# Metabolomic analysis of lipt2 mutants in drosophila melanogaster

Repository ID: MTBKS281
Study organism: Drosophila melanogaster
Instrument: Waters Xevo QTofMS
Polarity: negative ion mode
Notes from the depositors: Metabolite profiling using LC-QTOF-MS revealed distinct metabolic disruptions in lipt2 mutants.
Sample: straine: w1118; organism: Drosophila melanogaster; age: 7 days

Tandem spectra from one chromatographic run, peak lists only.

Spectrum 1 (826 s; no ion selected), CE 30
faint (below 8%): m/z 55.49, 59.50, 71.20, 674.45
moderate (8-33%): m/z 72.95, 73.03, 88.04, 89.03, 94.93, 99.92, 100.04, 100.93, 101.03, 102.96, 110.90, 118.97, 119.04, 127.00, 127.07, 132.94, 133.02, 142.98, 153.08, 184.86, 196.95, 217.04, 260.86, 298.75, 303.22, 410.77
intense (above 33% of base peak): m/z 59.01, 92.93, 108.90, 112.99, 118.94, 141.02

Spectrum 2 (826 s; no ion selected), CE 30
faint (below 8%): m/z 59.29, 60.12, 66.61, 67.21, 102.84, 116.03
moderate (8-33%): m/z 69.00, 73.03, 92.15, 94.92, 99.06, 100.93, 102.96, 108.90, 110.90, 112.99, 118.92, 118.97, 127.00, 129.98, 130.95, 131.09, 132.94, 156.98, 164.08, 164.84, 166.08, 170.13, 179.06, 181.07, 191.03, 223.15
intense (above 33% of base peak): m/z 59.02, 92.93, 141.02, 217.04

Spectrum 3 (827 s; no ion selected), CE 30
faint (below 8%): m/z 104.73, 111.52, 120.71, 127.09, 127.15
moderate (8-33%): m/z 60.02, 70.94, 73.03, 87.04, 89.02, 92.93, 94.92, 96.96, 100.94, 102.95, 108.90, 110.89, 112.98, 115.08, 118.93, 120.93, 127.00, 128.95, 130.94, 132.94, 156.99, 164.84, 165.05, 168.99, 180.11, 182.10, 210.16, 217.04, 341.12
intense (above 33% of base peak): m/z 59.01, 141.02

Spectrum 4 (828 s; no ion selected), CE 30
faint (below 8%): m/z 125.51, 150.08, 150.98, 158.98
moderate (8-33%): m/z 70.94, 71.01, 86.07, 87.04, 89.02, 94.92, 100.94, 101.03, 102.94, 102.96, 108.90, 110.90, 111.08, 112.99, 115.02, 116.97, 118.93, 127.00, 128.96, 131.94, 132.94, 141.01, 142.07, 142.97, 157.00, 178.10, 179.06, 181.08, 223.02, 341.12
intense (above 33% of base peak): m/z 59.02, 92.93

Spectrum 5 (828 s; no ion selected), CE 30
faint (below 8%): m/z 72.67, 79.37, 116.92
moderate (8-33%): m/z 69.00, 70.94, 71.01, 72.94, 73.02, 87.04, 102.96, 103.04, 104.95, 108.90, 110.90, 116.96, 127.00, 128.96, 130.94, 136.04, 139.08, 142.98, 156.98, 181.07, 191.02, 200.93, 210.09, 210.15, 217.04, 341.09, 656.42
intense (above 33% of base peak): m/z 59.01, 92.93, 94.93, 100.93, 112.99, 141.01

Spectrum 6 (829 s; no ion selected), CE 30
moderate (8-33%): m/z 59.17, 61.99, 68.99, 72.95, 85.03, 87.04, 87.35, 89.03, 94.93, 96.97, 100.93, 102.95, 114.51, 116.97, 119.17, 120.93, 137.10, 141.02, 156.99, 158.12, 180.09, 206.12, 210.15, 217.05, 270.90, 341.12, 361.27, 578.25, 640.61
intense (above 33% of base peak): m/z 59.01, 92.93, 108.90, 110.90, 112.99, 118.93, 127.01

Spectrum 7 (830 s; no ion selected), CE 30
faint (below 8%): m/z 87.01, 128.97, 129.97, 131.08, 132.96, 133.30, 134.88, 137.04, 138.09, 140.31, 220.67, 223.04
moderate (8-33%): m/z 68.99, 73.03, 89.02, 99.92, 101.04, 102.96, 108.90, 110.90, 116.97, 127.00, 130.95, 141.02, 142.97, 154.09, 170.09, 196.99, 217.05, 254.13, 266.19
intense (above 33% of base peak): m/z 59.02, 92.93, 94.93, 100.93, 112.99

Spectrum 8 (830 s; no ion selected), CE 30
faint (below 8%): m/z 59.71, 60.02, 70.94, 71.05, 73.03, 86.48, 96.67, 100.93, 104.95, 118.97, 119.04, 130.95, 181.04, 181.07, 202.10, 217.05, 223.03, 234.12, 300.75, 505.12, 690.38
moderate (8-33%): m/z 87.05, 89.02, 94.92, 101.02, 110.90, 112.98, 114.00, 118.93, 127.00, 141.02, 156.99
intense (above 33% of base peak): m/z 59.01, 92.93, 102.96, 108.90

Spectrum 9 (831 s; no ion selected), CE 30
faint (below 8%): m/z 61.58, 79.65, 96.96, 99.01, 116.93, 118.93, 119.03, 128.96, 152.07, 154.11, 156.09, 158.63
moderate (8-33%): m/z 89.03, 94.92, 101.02, 101.06, 102.96, 104.95, 108.90, 110.91, 112.90, 112.99, 127.00, 134.94, 137.08, 141.02, 142.97, 143.09, 158.34, 182.06, 300.76, 308.77, 320.98
intense (above 33% of base peak): m/z 59.02, 92.93, 100.93

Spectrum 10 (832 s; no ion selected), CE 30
faint (below 8%): m/z 81.47, 85.71, 112.90, 115.08
moderate (8-33%): m/z 70.94, 71.01, 72.95, 83.05, 94.92, 100.93, 101.03, 102.96, 108.91, 110.90, 112.99, 116.93, 118.93, 125.11, 128.96, 130.95, 141.02, 156.98, 172.10, 179.09, 181.08, 182.12, 191.04, 209.08, 210.10, 223.04, 258.77, 350.85, 996.26
intense (above 33% of base peak): m/z 59.02, 92.93, 127.00

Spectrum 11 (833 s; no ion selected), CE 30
faint (below 8%): m/z 99.78, 100.60, 102.69
moderate (8-33%): m/z 59.95, 60.02, 69.00, 71.02, 87.00, 87.04, 89.02, 92.93, 94.92, 100.09, 101.02, 101.94, 104.95, 108.91, 110.91, 112.98, 116.97, 118.93, 120.93, 128.96, 132.95, 142.09, 156.99, 160.84, 216.11, 222.12, 223.02, 341.11
intense (above 33% of base peak): m/z 59.01, 100.93, 102.96, 127.00, 141.02

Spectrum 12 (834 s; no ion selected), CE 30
moderate (8-33%): m/z 85.03, 87.05, 89.02, 98.76, 101.03, 101.34, 102.61, 102.95, 103.05, 104.49, 105.03, 110.69, 110.90, 112.99, 113.10, 115.03, 116.98, 117.07, 118.94, 119.05, 127.00, 128.96, 130.95, 142.98, 151.08, 156.99, 168.86, 214.15, 223.02, 360.24
intense (above 33% of base peak): m/z 59.02, 92.93, 94.93, 100.94, 108.90, 141.02
